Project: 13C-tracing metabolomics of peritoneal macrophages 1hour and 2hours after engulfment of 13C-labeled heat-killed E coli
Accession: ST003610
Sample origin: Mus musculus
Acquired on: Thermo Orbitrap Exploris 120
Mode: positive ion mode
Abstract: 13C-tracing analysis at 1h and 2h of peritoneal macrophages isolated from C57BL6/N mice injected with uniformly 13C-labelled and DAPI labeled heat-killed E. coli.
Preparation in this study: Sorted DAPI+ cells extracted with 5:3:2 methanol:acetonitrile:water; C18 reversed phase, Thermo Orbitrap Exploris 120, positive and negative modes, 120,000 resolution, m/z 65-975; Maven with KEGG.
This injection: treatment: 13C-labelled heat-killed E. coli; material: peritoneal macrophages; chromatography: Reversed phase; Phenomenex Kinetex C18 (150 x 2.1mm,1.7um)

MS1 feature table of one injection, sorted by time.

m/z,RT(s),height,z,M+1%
384.371,173,1.7e5,-,-
131.082,173,1.6e5,-,-
175.098,173,1.6e5,-,-
101.108,173,1.6e5,-,-
142.098,173,1.6e5,-,-
208.156,173,1.5e5,-,-
103.087,173,1.5e5,-,-
193.145,173,1.1e5,-,-
703.549,173,9.5e4,-,-
170.092,173,8.7e4,-,-
119.082,173,8.7e4,-,-
156.150,173,8.2e4,-,-
182.140,173,6.9e4,-,-
164.101,173,6.7e4,-,-
552.884,173,5.9e4,-,-
180.149,173,5.5e4,-,-
249.182,173,5.5e4,-,-
550.406,173,5.3e4,2,93
100.063,173,4.9e4,-,-
208.119,173,4.9e4,-,-
197.103,173,4.8e4,-,-
180.124,173,1.6e5,-,-
70.065,173,1.4e5,-,-
488.311,173,8.0e4,-,-
804.603,173,6.2e4,-,-
763.627,173,5.5e4,-,-
186.981,173,5.4e5,-,-
466.329,173,3.9e5,-,-
356.262,173,7.8e4,-,-
528.393,174,7.1e4,-,-
336.780,174,5.5e4,-,-
284.286,174,8.0e4,-,-
467.333,174,1.0e5,-,-
506.379,174,6.3e4,2,58
817.558,174,4.9e4,-,-
376.319,175,7.1e4,-,-
508.857,175,7.0e4,-,-
716.552,175,1.4e5,1,49
486.844,176,5.4e4,-,-
672.526,176,2.1e5,1,38
226.180,176,9.6e4,-,-
408.308,176,6.6e4,-,-
228.196,176,5.4e4,-,-
484.366,176,4.9e4,-,-
112.520,176,1.7e5,-,-
677.481,176,7.8e4,-,-
690.563,176,7.2e4,-,-
126.103,177,9.9e5,-,-
110.071,177,9.6e5,-,-
163.098,177,6.5e5,-,-
101.035,177,4.9e5,-,-
149.082,177,3.3e5,-,-
628.500,177,2.8e5,1,38
161.082,177,2.5e5,-,-
179.093,177,2.3e5,-,-
190.109,177,1.9e5,-,-
343.131,177,1.8e5,1,23
202.109,177,1.4e5,-,-
407.436,177,1.4e5,-,-
176.093,177,1.2e5,-,-
204.124,177,1.1e5,-,-
160.074,177,1.1e5,-,-
96.068,177,9.9e4,-,-
633.455,177,7.9e4,-,-
229.120,177,6.1e4,-,-
218.104,177,5.6e4,-,-
220.119,177,5.2e4,-,-
156.113,177,5.0e4,-,-
193.108,177,4.8e4,-,-
584.474,178,3.5e5,1,33
589.429,178,1.2e5,-,-
793.558,178,4.3e5,-,-
540.447,178,3.9e5,1,30
112.520,178,1.5e5,-,-
545.403,178,1.3e5,1,31
594.432,179,5.2e4,-,-
147.067,179,5.1e4,-,-
244.191,179,7.5e4,-,-
496.421,179,3.7e5,1,25
501.376,179,2.4e5,1,30
228.196,179,1.0e5,-,-
226.180,179,6.3e4,-,-
408.309,179,5.0e4,-,-
457.350,180,3.5e5,1,22
572.419,180,8.8e4,-,-
574.897,180,5.6e4,-,-
452.395,180,2.8e5,1,29
413.324,180,3.9e5,1,26
408.368,180,2.6e5,1,24
552.884,180,6.4e4,-,-
391.342,181,7.4e4,-,-
550.406,181,8.9e4,2,65
792.555,181,9.5e5,-,-
364.342,181,1.6e5,1,25
347.316,181,7.8e4,-,-
392.374,181,6.3e4,-,-
369.298,181,2.8e5,1,18
528.393,181,1.2e5,2,54
815.540,181,1.1e5,-,-
670.511,181,5.4e4,-,-
169.145,182,2.2e5,-,-
181.145,182,1.9e5,-,-
393.206,182,1.8e5,-,-
112.520,182,1.6e5,-,-
166.134,182,1.2e5,-,-
220.156,182,1.1e5,-,-
164.118,182,8.9e4,-,-
530.870,182,7.4e4,2,73
521.512,182,6.0e4,-,-
510.355,182,5.9e4,-,-
253.216,182,4.8e4,-,-
415.188,182,1.6e5,-,-
202.109,182,1.3e5,-,-
508.857,182,1.1e5,2,56
188.093,182,9.7e4,-,-
233.151,182,9.5e4,-,-
235.167,182,8.3e4,-,-
301.075,182,7.5e4,-,-
231.135,182,7.5e4,-,-
247.167,182,6.8e4,-,-
626.484,182,5.9e4,-,-
245.151,182,5.5e4,-,-
816.551,182,5.0e4,-,-
832.584,183,9.6e5,1,47
828.552,183,9.2e5,1,56
756.552,183,7.3e5,1,42
780.552,183,7.1e5,1,45
830.568,183,5.6e5,1,42
854.568,183,3.4e5,1,48
816.589,183,3.0e5,1,44
742.573,183,2.9e5,1,45
425.215,183,2.5e5,-,-
766.574,183,2.4e5,1,39
790.574,183,2.4e5,1,50
740.557,183,2.0e5,1,38
818.605,183,1.6e5,1,64
794.568,183,1.6e5,-,-
395.220,183,1.5e5,-,-
140.068,183,1.4e5,-,-
506.379,183,1.3e5,2,56
842.604,183,1.0e5,-,-
788.559,183,1.0e5,1,46
835.667,183,1.0e5,1,66
89.395,183,7.3e4,-,-
754.537,183,7.3e4,-,-
711.542,183,6.9e4,-,-
844.619,183,6.2e4,-,-
452.519,183,5.2e4,-,-
714.540,183,5.0e4,-,-
860.615,183,5.0e4,-,-
353.230,183,4.9e4,-,-
814.536,183,2.1e5,-,-
778.537,183,1.1e5,1,68
727.565,183,7.5e4,-,-
876.552,183,6.1e4,-,-
173.082,183,5.8e4,-,-
814.575,183,5.3e4,-,-
560.502,183,6.6e5,1,37
557.414,183,6.8e4,-,-
587.413,183,5.6e4,-,-
836.518,183,5.5e4,-,-
128.118,183,9.9e5,-,-
87.092,183,9.8e5,-,-
126.103,183,9.4e5,1,6
111.092,183,7.0e5,1,7
112.087,183,6.8e5,-,-
538.520,183,6.5e5,1,40
138.103,183,3.8e5,-,-
155.129,183,3.1e5,-,-
99.092,183,2.7e5,-,-
140.118,183,2.5e5,-,-
113.107,183,2.2e5,-,-
862.625,183,1.9e5,-,-
114.103,183,1.6e5,-,-
125.107,183,1.6e5,-,-
154.134,183,1.5e5,-,-
484.366,183,1.4e5,2,57
131.082,183,1.3e5,-,-
70.065,183,1.1e5,-,-
142.134,183,1.1e5,-,-
101.108,183,1.0e5,-,-
582.458,183,8.7e4,-,-
127.087,183,7.2e4,-,-
119.082,183,6.4e4,-,-
837.547,183,5.7e4,-,-
139.098,184,8.6e4,-,-
130.134,184,6.1e4,-,-
117.066,184,5.1e4,-,-
101.035,184,4.3e5,-,-
884.608,184,1.8e5,1,46
107.061,184,1.5e5,-,-
486.844,184,1.2e5,2,49
328.321,184,6.2e4,-,-
543.387,184,5.2e4,-,-
836.544,184,7.7e4,-,-
535.400,184,6.5e4,-,-
344.262,184,2.8e5,1,26
464.831,184,1.0e5,2,46
863.629,184,8.9e4,-,-
462.353,184,8.8e4,2,53
